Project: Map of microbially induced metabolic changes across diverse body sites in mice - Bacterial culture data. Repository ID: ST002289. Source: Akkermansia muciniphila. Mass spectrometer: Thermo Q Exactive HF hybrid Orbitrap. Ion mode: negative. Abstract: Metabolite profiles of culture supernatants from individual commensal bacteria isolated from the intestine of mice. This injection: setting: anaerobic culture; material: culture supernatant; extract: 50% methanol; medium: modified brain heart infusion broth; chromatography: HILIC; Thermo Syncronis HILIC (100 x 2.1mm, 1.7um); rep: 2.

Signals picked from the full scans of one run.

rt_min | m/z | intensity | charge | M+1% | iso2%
3.36 | 318.069 | 9.5e3 | - | - | -
3.38 | 279.058 | 3.0e4 | - | - | -
3.38 | 263.102 | 2.0e4 | - | - | -
3.38 | 261.063 | 1.5e4 | - | - | -
3.38 | 250.107 | 1.0e4 | - | - | -
3.38 | 219.076 | 9.5e3 | - | - | -
3.39 | 293.074 | 2.9e4 | - | - | -
3.39 | 155.865 | 1.8e4 | - | - | -
3.39 | 118.926 | 1.3e4 | - | - | -
3.40 | 248.843 | 1.0e4 | - | - | -
3.40 | 325.139 | 9.3e3 | - | - | -
3.41 | 246.846 | 3.1e4 | - | - | -
3.41 | 108.935 | 2.2e4 | - | - | -
3.41 | 298.103 | 1.0e4 | - | - | -
3.41 | 351.129 | 9.6e3 | - | - | -
3.43 | 244.849 | 3.2e4 | - | - | -
3.44 | 176.038 | 1.6e4 | - | - | -
3.44 | 281.074 | 1.6e4 | - | - | -
3.44 | 250.071 | 1.4e4 | - | - | -
3.45 | 109.999 | 3.4e4 | - | - | -
3.45 | 100.914 | 2.6e4 | - | - | -
3.45 | 209.066 | 1.4e4 | - | - | -
3.46 | 243.097 | 4.0e4 | 1 | 11 | -
3.46 | 121.981 | 3.0e4 | - | - | -
3.46 | 100.926 | 2.9e4 | - | - | -
3.46 | 212.055 | 2.4e4 | - | - | -
3.46 | 157.025 | 1.8e4 | - | - | -
3.48 | 329.134 | 3.4e4 | 1 | 16 | -
3.48 | 224.802 | 3.0e4 | - | - | -
3.49 | 115.897 | 1.9e4 | - | - | -
3.50 | 100.952 | 2.5e4 | 1 | 10 | -
3.50 | 115.943 | 2.1e4 | - | - | -
3.50 | 380.712 | 1.7e4 | - | - | -
3.50 | 158.045 | 1.3e4 | - | - | -
3.50 | 289.742 | 1.3e4 | - | - | -
3.51 | 226.829 | 5.2e4 | - | - | -
3.51 | 216.087 | 1.3e4 | - | - | -
3.51 | 287.745 | 1.2e4 | - | - | -
3.51 | 144.955 | 1.2e4 | - | - | -
3.51 | 226.801 | 1.0e4 | - | - | -
3.51 | 351.079 | 9.6e3 | - | - | -
3.53 | 266.063 | 2.7e4 | - | - | -
3.53 | 100.914 | 2.0e4 | - | - | -
3.53 | 144.045 | 1.6e4 | - | - | -
3.53 | 118.926 | 1.5e4 | - | - | -
3.54 | 240.134 | 6.3e4 | 1 | 11 | -
3.55 | 160.061 | 2.8e4 | - | - | -
3.55 | 59.996 | 2.3e4 | - | - | -
3.55 | 273.901 | 1.3e4 | - | - | -
3.56 | 103.040 | 4.8e4 | - | - | -
3.56 | 98.949 | 2.3e4 | - | - | -
3.58 | 96.960 | 4.8e4 | - | - | -
3.59 | 124.954 | 2.6e4 | - | - | -
3.60 | 129.019 | 5.7e4 | - | - | -
3.60 | 243.080 | 1.4e4 | - | - | -
3.60 | 346.103 | 1.4e4 | - | - | -
3.60 | 274.118 | 1.3e4 | - | - | -
3.61 | 342.086 | 2.2e4 | 1 | 18 | -
3.61 | 318.108 | 2.1e4 | 1 | 22 | -
3.63 | 83.025 | 4.0e4 | - | - | -
3.63 | 174.076 | 2.6e4 | - | - | -
3.64 | 102.019 | 4.9e4 | - | - | -
3.64 | 93.009 | 3.1e4 | - | - | -
3.65 | 100.914 | 2.1e4 | - | - | -
3.65 | 422.116 | 1.1e4 | - | - | -
3.66 | 222.810 | 3.0e4 | - | - | -
3.68 | 107.025 | 3.5e4 | - | - | -
3.68 | 272.103 | 2.9e4 | - | - | -
3.68 | 306.069 | 2.4e4 | - | - | -
3.68 | 399.150 | 2.1e4 | - | - | -
3.68 | 284.087 | 2.1e4 | - | - | -
3.68 | 257.030 | 1.3e4 | - | - | -
3.68 | 150.991 | 1.1e4 | - | - | -
3.69 | 94.004 | 9.4e4 | - | - | -
3.69 | 267.058 | 7.8e4 | 1 | 8 | -
3.69 | 379.134 | 4.1e4 | 1 | 12 | -
3.69 | 258.108 | 2.3e4 | - | - | -
3.69 | 174.040 | 2.1e4 | - | - | -
3.69 | 298.996 | 1.9e4 | - | - | -
3.69 | 221.053 | 1.8e4 | - | - | -
3.69 | 155.082 | 1.7e4 | - | - | -
3.69 | 202.071 | 1.7e4 | - | - | -
3.69 | 296.955 | 1.6e4 | - | - | -
3.69 | 200.068 | 1.4e4 | - | - | -
3.69 | 241.079 | 1.4e4 | - | - | -
3.69 | 373.171 | 1.1e4 | - | - | -
3.69 | 138.055 | 1.1e4 | - | - | -
3.69 | 415.043 | 1.0e4 | - | - | -
3.69 | 311.085 | 9.8e3 | - | - | -
3.70 | 225.913 | 3.6e4 | - | - | -
3.70 | 219.012 | 2.2e4 | - | - | -
3.70 | 224.055 | 1.6e4 | - | - | -
3.70 | 323.098 | 1.3e4 | - | - | -
3.70 | 108.020 | 1.2e4 | - | - | -
3.70 | 196.072 | 1.0e4 | - | - | -
3.70 | 151.947 | 9.8e3 | - | - | -
3.71 | 250.950 | 5.3e4 | - | - | -
3.71 | 236.092 | 5.3e4 | 1 | 14 | -
3.71 | 93.009 | 3.7e4 | - | - | -
3.71 | 245.092 | 3.2e4 | 1 | 12 | -
3.71 | 152.022 | 2.7e4 | - | - | -
3.71 | 258.023 | 9.6e3 | - | - | -
3.72 | 236.041 | 2.9e4 | 1 | 18 | -
3.72 | 231.043 | 1.3e4 | - | - | -
3.74 | 155.034 | 4.3e4 | - | - | -
3.75 | 306.093 | 4.7e4 | 1 | 13 | -
3.75 | 119.036 | 2.3e4 | - | - | -
3.75 | 100.926 | 2.2e4 | - | - | -
3.75 | 178.871 | 1.4e4 | - | - | -
3.76 | 116.035 | 6.8e4 | - | - | -
3.76 | 162.022 | 3.2e4 | - | - | -
3.76 | 267.855 | 3.2e4 | - | - | -
3.80 | 231.076 | 2.0e4 | - | - | -
3.81 | 176.874 | 5.0e4 | - | - | -
3.81 | 216.853 | 9.8e3 | - | - | -
3.82 | 222.810 | 6.2e4 | - | - | -
3.82 | 215.103 | 3.6e4 | - | - | -
3.82 | 269.853 | 2.3e4 | - | - | -
3.82 | 216.821 | 1.4e4 | - | - | -
3.82 | 247.107 | 1.3e4 | - | - | -
3.82 | 285.054 | 1.1e4 | - | - | -
3.83 | 292.859 | 1.2e4 | - | - | -
3.85 | 93.009 | 7.4e4 | - | - | -
3.85 | 148.007 | 7.1e4 | - | - | -
3.85 | 129.016 | 2.5e4 | - | - | -
3.85 | 230.066 | 1.7e4 | - | - | -
3.85 | 309.173 | 1.7e4 | - | - | -
3.85 | 297.934 | 1.1e4 | - | - | -
3.86 | 222.810 | 6.0e4 | - | - | -
3.87 | 61.988 | 8.5e4 | - | - | -
3.88 | 159.077 | 6.1e4 | - | - | -
3.88 | 290.862 | 4.3e4 | - | - | -
3.88 | 299.033 | 1.8e4 | - | - | -
3.88 | 193.071 | 1.2e4 | - | - | -
3.88 | 353.199 | 9.2e3 | - | - | -
3.90 | 229.047 | 1.6e4 | - | - | -
3.91 | 325.118 | 2.0e4 | 1 | 23 | -
3.91 | 246.064 | 9.9e3 | - | - | -
3.91 | 245.815 | 9.7e3 | - | - | -
3.92 | 155.906 | 6.1e4 | - | - | -
3.92 | 256.093 | 4.7e4 | 1 | 12 | -
3.92 | 186.903 | 4.7e4 | - | - | -
3.92 | 293.178 | 3.7e4 | - | - | -
3.92 | 249.807 | 3.4e4 | - | - | -
3.92 | 245.816 | 3.3e4 | - | - | -
3.92 | 313.868 | 2.9e4 | - | - | -
3.92 | 208.850 | 1.8e4 | - | - | -
3.92 | 179.879 | 1.0e4 | - | - | -
3.92 | 218.854 | 1.0e4 | - | - | -
3.93 | 206.854 | 8.4e4 | - | - | -
3.93 | 229.860 | 6.9e4 | - | - | -
3.93 | 262.833 | 4.0e4 | - | - | -
3.93 | 285.839 | 4.0e4 | - | - | -
3.93 | 200.880 | 3.7e4 | - | - | -
3.93 | 203.905 | 3.3e4 | - | - | -
3.93 | 274.857 | 2.9e4 | - | - | -
3.93 | 142.913 | 2.6e4 | - | - | -
3.93 | 268.821 | 2.3e4 | - | - | -
3.93 | 97.968 | 1.9e4 | - | - | -
3.93 | 121.913 | 1.8e4 | - | - | -
3.93 | 156.066 | 1.8e4 | - | - | -
3.93 | 197.886 | 1.6e4 | - | - | -
3.93 | 343.080 | 1.4e4 | - | - | -
3.93 | 183.885 | 1.3e4 | - | - | -
3.93 | 271.901 | 1.2e4 | - | - | -
3.93 | 273.071 | 1.1e4 | - | - | -
3.93 | 265.828 | 1.1e4 | - | - | -
3.93 | 215.875 | 1.1e4 | - | - | -
3.93 | 159.915 | 9.9e3 | - | - | -
3.93 | 100.915 | 9.7e3 | - | - | -
3.93 | 225.887 | 9.3e3 | - | - | -
3.94 | 183.847 | 4.2e4 | - | - | -
3.94 | 239.827 | 2.6e4 | - | - | -
3.94 | 185.844 | 2.4e4 | - | - | -
3.94 | 196.097 | 1.7e4 | - | - | -
3.94 | 251.851 | 1.7e4 | - | - | -
3.94 | 295.053 | 1.5e4 | - | - | -
3.94 | 202.898 | 1.5e4 | - | - | -
3.94 | 269.020 | 1.3e4 | - | - | -
3.96 | 222.810 | 6.4e4 | - | - | -
3.96 | 256.043 | 6.0e4 | - | - | -
3.96 | 184.072 | 4.0e4 | - | - | -
3.96 | 368.118 | 3.2e4 | 1 | 13 | -
3.96 | 276.053 | 3.0e4 | - | - | -
3.96 | 182.873 | 2.6e4 | - | - | -
3.96 | 214.934 | 1.5e4 | - | - | -
3.96 | 260.020 | 1.2e4 | - | - | -
3.97 | 187.071 | 5.6e4 | - | - | -
3.97 | 216.087 | 2.7e4 | - | - | -
3.97 | 114.055 | 2.5e4 | - | - | -
3.97 | 246.014 | 1.4e4 | - | - | -
3.97 | 264.086 | 1.1e4 | - | - | -
3.98 | 265.146 | 7.5e4 | 1 | 11 | -
3.98 | 113.035 | 5.0e4 | - | - | -
3.98 | 157.871 | 3.4e4 | - | - | -
3.98 | 143.045 | 2.1e4 | - | - | -
3.98 | 157.870 | 1.9e4 | - | - | -
3.98 | 184.061 | 1.7e4 | - | - | -
3.98 | 238.032 | 1.5e4 | - | - | -
3.98 | 110.933 | 1.0e4 | - | - | -
3.98 | 115.897 | 9.8e3 | - | - | -
3.99 | 61.988 | 8.6e4 | - | - | -
3.99 | 292.081 | 1.9e4 | - | - | -
4.01 | 146.045 | 3.3e4 | - | - | -
4.01 | 247.107 | 1.3e4 | - | - | -
4.02 | 146.982 | 1.7e4 | - | - | -
4.02 | 201.037 | 1.6e4 | - | - | -
4.02 | 477.102 | 1.1e4 | - | - | -
4.03 | 201.801 | 6.2e4 | - | - | -
4.03 | 100.926 | 4.6e4 | - | - | -
4.03 | 244.849 | 3.1e4 | - | - | -
4.03 | 246.846 | 3.0e4 | - | - | -
4.03 | 193.815 | 2.8e4 | - | - | -
4.03 | 145.931 | 2.1e4 | - | - | -
4.03 | 257.818 | 1.6e4 | - | - | -
4.03 | 248.058 | 1.5e4 | - | - | -
4.03 | 255.821 | 1.5e4 | - | - | -
4.03 | 213.888 | 1.1e4 | - | - | -
4.03 | 145.061 | 1.0e4 | - | - | -
4.03 | 284.957 | 9.4e3 | - | - | -
4.04 | 274.118 | 9.8e4 | 1 | 14 | -
4.04 | 295.092 | 9.0e4 | 1 | 11 | -
4.04 | 312.191 | 3.9e4 | 1 | 20 | -
4.04 | 387.164 | 3.5e4 | 1 | 26 | -
4.04 | 97.931 | 2.0e4 | - | - | -
4.04 | 289.742 | 1.4e4 | - | - | -
4.04 | 136.862 | 1.3e4 | - | - | -
4.04 | 275.064 | 1.2e4 | - | - | -
4.04 | 320.123 | 1.2e4 | - | - | -
4.04 | 310.095 | 1.2e4 | - | - | -
4.04 | 380.712 | 1.2e4 | - | - | -
4.04 | 287.745 | 1.1e4 | - | - | -
4.04 | 285.063 | 1.0e4 | - | - | -
4.04 | 102.056 | 9.5e3 | - | - | -
4.06 | 257.113 | 2.8e4 | - | - | -
4.06 | 219.076 | 2.3e4 | - | - | -
4.06 | 292.092 | 1.4e4 | - | - | -
4.06 | 352.150 | 1.1e4 | - | - | -
4.06 | 299.917 | 1.1e4 | - | - | -
4.07 | 183.040 | 3.2e4 | - | - | -
4.07 | 244.081 | 1.9e4 | - | - | -
4.07 | 387.139 | 1.1e4 | - | - | -
4.08 | 227.103 | 9.3e4 | 1 | 9 | -
4.08 | 61.988 | 9.2e4 | - | - | -
4.08 | 249.807 | 4.9e4 | - | - | -
4.08 | 267.855 | 3.0e4 | - | - | -
4.08 | 266.825 | 2.9e4 | - | - | -
4.08 | 314.134 | 1.1e4 | - | - | -
4.09 | 185.949 | 3.9e4 | - | - | -
4.09 | 107.025 | 2.9e4 | - | - | -
4.09 | 121.051 | 1.7e4 | - | - | -
4.09 | 242.854 | 1.6e4 | - | - | -
4.09 | 278.827 | 1.1e4 | - | - | -
4.09 | 178.871 | 1.0e4 | - | - | -
4.11 | 201.087 | 2.3e4 | - | - | -
4.11 | 309.173 | 1.4e4 | - | - | -
4.11 | 439.218 | 1.2e4 | - | - | -
4.12 | 212.038 | 5.1e4 | - | - | -
4.13 | 290.063 | 1.1e4 | - | - | -
4.13 | 309.069 | 1.0e4 | - | - | -
4.14 | 183.847 | 2.8e4 | - | - | -
4.14 | 182.990 | 2.8e4 | - | - | -
4.14 | 198.022 | 2.2e4 | - | - | -
4.14 | 212.055 | 1.3e4 | - | - | -
4.15 | 295.065 | 6.8e4 | 1 | 10 | -
4.15 | 226.829 | 6.4e4 | - | - | -
4.15 | 318.736 | 6.0e4 | - | - | -
4.15 | 311.097 | 2.7e4 | - | - | -
4.15 | 421.144 | 2.4e4 | - | - | -
4.15 | 197.092 | 2.3e4 | - | - | -
4.15 | 168.066 | 1.9e4 | - | - | -
4.15 | 185.844 | 1.6e4 | - | - | -
4.15 | 136.985 | 9.6e3 | - | - | -
4.15 | 136.862 | 9.2e3 | - | - | -
4.16 | 59.971 | 9.1e4 | - | - | -
4.16 | 402.138 | 3.7e4 | 1 | 14 | -
4.16 | 293.178 | 2.3e4 | - | - | -
4.16 | 345.119 | 1.2e4 | - | - | -
4.16 | 183.885 | 9.6e3 | - | - | -
4.18 | 213.087 | 3.2e4 | - | - | -
4.18 | 299.113 | 2.9e4 | - | - | -
4.18 | 236.894 | 1.1e4 | - | - | -
4.18 | 181.881 | 1.0e4 | - | - | -
4.18 | 160.904 | 9.3e3 | - | - | -
4.19 | 314.113 | 2.9e4 | - | - | -
4.19 | 214.934 | 1.8e4 | - | - | -
4.20 | 191.049 | 7.1e4 | - | - | -
4.20 | 148.043 | 5.7e4 | - | - | -
4.20 | 265.146 | 5.1e4 | - | - | -
4.20 | 84.951 | 3.9e4 | - | - | -
4.20 | 142.913 | 3.3e4 | - | - | -
4.20 | 328.186 | 2.8e4 | - | - | -
4.20 | 412.170 | 2.5e4 | - | - | -
4.20 | 102.027 | 1.5e4 | - | - | -
4.21 | 132.900 | 5.0e4 | - | - | -
4.21 | 253.043 | 4.5e4 | - | - | -
4.21 | 151.060 | 3.5e4 | - | - | -
4.21 | 340.123 | 1.6e4 | - | - | -
4.21 | 335.001 | 1.5e4 | - | - | -
4.21 | 201.051 | 1.5e4 | - | - | -
4.21 | 288.837 | 1.5e4 | - | - | -
4.21 | 284.980 | 1.5e4 | - | - | -
4.21 | 207.038 | 1.3e4 | - | - | -
4.21 | 371.111 | 1.3e4 | - | - | -
4.21 | 100.914 | 1.3e4 | - | - | -
4.21 | 266.075 | 1.1e4 | - | - | -
4.21 | 411.223 | 1.1e4 | - | - | -
4.21 | 292.054 | 1.1e4 | - | - | -
4.21 | 243.014 | 1.0e4 | - | - | -
4.21 | 244.908 | 1.0e4 | - | - | -
4.21 | 206.048 | 9.6e3 | - | - | -
4.22 | 391.134 | 4.6e4 | 1 | 24 | -
4.22 | 232.931 | 4.5e4 | 1 | 15 | -
4.22 | 341.893 | 2.7e4 | - | - | -
4.22 | 141.066 | 2.4e4 | - | - | -
4.22 | 245.816 | 1.9e4 | - | - | -
4.22 | 292.859 | 1.4e4 | - | - | -
4.22 | 279.058 | 1.2e4 | - | - | -
4.22 | 169.833 | 1.1e4 | - | - | -
4.22 | 125.962 | 9.3e3 | - | - | -
4.23 | 155.906 | 6.8e4 | - | - | -
4.23 | 313.868 | 6.4e4 | - | - | -
4.23 | 229.860 | 5.8e4 | - | - | -
4.23 | 85.029 | 5.2e4 | - | - | -
4.23 | 274.857 | 4.8e4 | - | - | -
4.23 | 255.071 | 4.5e4 | - | - | -
4.23 | 137.891 | 3.3e4 | - | - | -
4.23 | 262.833 | 3.1e4 | - | - | -
4.23 | 285.839 | 3.0e4 | - | - | -
4.23 | 241.860 | 2.8e4 | - | - | -
4.23 | 188.092 | 2.7e4 | - | - | -
4.23 | 200.880 | 2.5e4 | - | - | -
4.23 | 343.080 | 2.2e4 | - | - | -
4.23 | 263.016 | 2.2e4 | - | - | -
4.23 | 251.851 | 2.1e4 | - | - | -
4.23 | 95.013 | 2.0e4 | - | - | -
4.23 | 268.821 | 1.9e4 | - | - | -
4.23 | 179.879 | 1.8e4 | - | - | -
4.23 | 208.851 | 1.8e4 | - | - | -
4.23 | 287.087 | 1.7e4 | - | - | -
4.23 | 259.900 | 1.6e4 | - | - | -
4.23 | 239.827 | 1.5e4 | - | - | -
4.23 | 265.828 | 1.5e4 | - | - | -
4.23 | 197.886 | 1.3e4 | - | - | -
4.23 | 97.968 | 1.3e4 | - | - | -
4.23 | 260.113 | 1.2e4 | - | - | -
4.23 | 248.858 | 1.2e4 | - | - | -
4.23 | 385.908 | 1.0e4 | - | - | -
4.24 | 216.035 | 7.4e4 | 1 | 19 | 34
4.24 | 186.903 | 5.7e4 | - | - | -
4.24 | 206.853 | 5.1e4 | - | - | -
4.24 | 182.873 | 4.6e4 | - | - | -
4.24 | 203.905 | 4.4e4 | - | - | -
4.24 | 388.186 | 3.8e4 | 1 | 23 | 37
4.24 | 238.038 | 3.7e4 | - | - | -
4.24 | 208.060 | 2.8e4 | - | - | -
4.24 | 293.048 | 2.7e4 | - | - | -
4.24 | 339.896 | 2.7e4 | - | - | -
4.24 | 197.066 | 2.4e4 | - | - | -
4.24 | 121.912 | 2.1e4 | - | - | -
4.24 | 201.876 | 2.0e4 | - | - | -
4.24 | 213.123 | 1.8e4 | - | - | -
4.24 | 324.839 | 1.7e4 | - | - | -
4.24 | 326.926 | 1.7e4 | - | - | -
4.24 | 301.833 | 1.6e4 | - | - | -
4.24 | 392.981 | 1.6e4 | - | - | -
4.24 | 291.097 | 1.5e4 | - | - | -
4.24 | 349.932 | 1.4e4 | - | - | -
4.24 | 202.898 | 1.3e4 | - | - | -
4.24 | 288.834 | 1.2e4 | - | - | -
4.24 | 216.882 | 1.1e4 | - | - | -
4.24 | 358.914 | 1.1e4 | - | - | -
4.24 | 238.020 | 1.1e4 | - | - | -
4.25 | 131.046 | 3.0e4 | - | - | -
4.25 | 125.024 | 2.5e4 | - | - | -
4.25 | 301.102 | 1.7e4 | - | - | -
4.25 | 104.953 | 1.3e4 | - | - | -
4.25 | 258.923 | 1.1e4 | - | - | -
4.25 | 159.915 | 1.1e4 | - | - | -
4.25 | 399.169 | 1.1e4 | - | - | -
4.25 | 282.081 | 9.5e3 | - | - | -
4.26 | 88.040 | 5.0e4 | - | - | -
4.26 | 290.862 | 4.9e4 | - | - | -
4.26 | 425.202 | 1.9e4 | - | - | -
4.26 | 227.065 | 1.6e4 | - | - | -
4.26 | 311.108 | 1.5e4 | - | - | -
4.28 | 90.027 | 9.6e4 | - | - | -
4.28 | 306.967 | 7.0e4 | - | - | -
4.28 | 303.919 | 3.4e4 | - | - | -
4.28 | 319.982 | 3.0e4 | - | - | -
4.28 | 244.970 | 2.9e4 | - | - | -
4.28 | 308.097 | 2.1e4 | - | - | -
4.28 | 118.926 | 2.1e4 | - | - | -
4.28 | 167.836 | 1.3e4 | - | - | -
4.28 | 351.092 | 1.2e4 | - | - | -
4.28 | 277.972 | 1.1e4 | - | - | -
4.28 | 440.111 | 1.0e4 | - | - | -
4.29 | 117.928 | 9.0e4 | 1 | 8 | 8
4.29 | 229.951 | 8.0e4 | - | - | -
4.29 | 244.967 | 5.2e4 | - | - | -
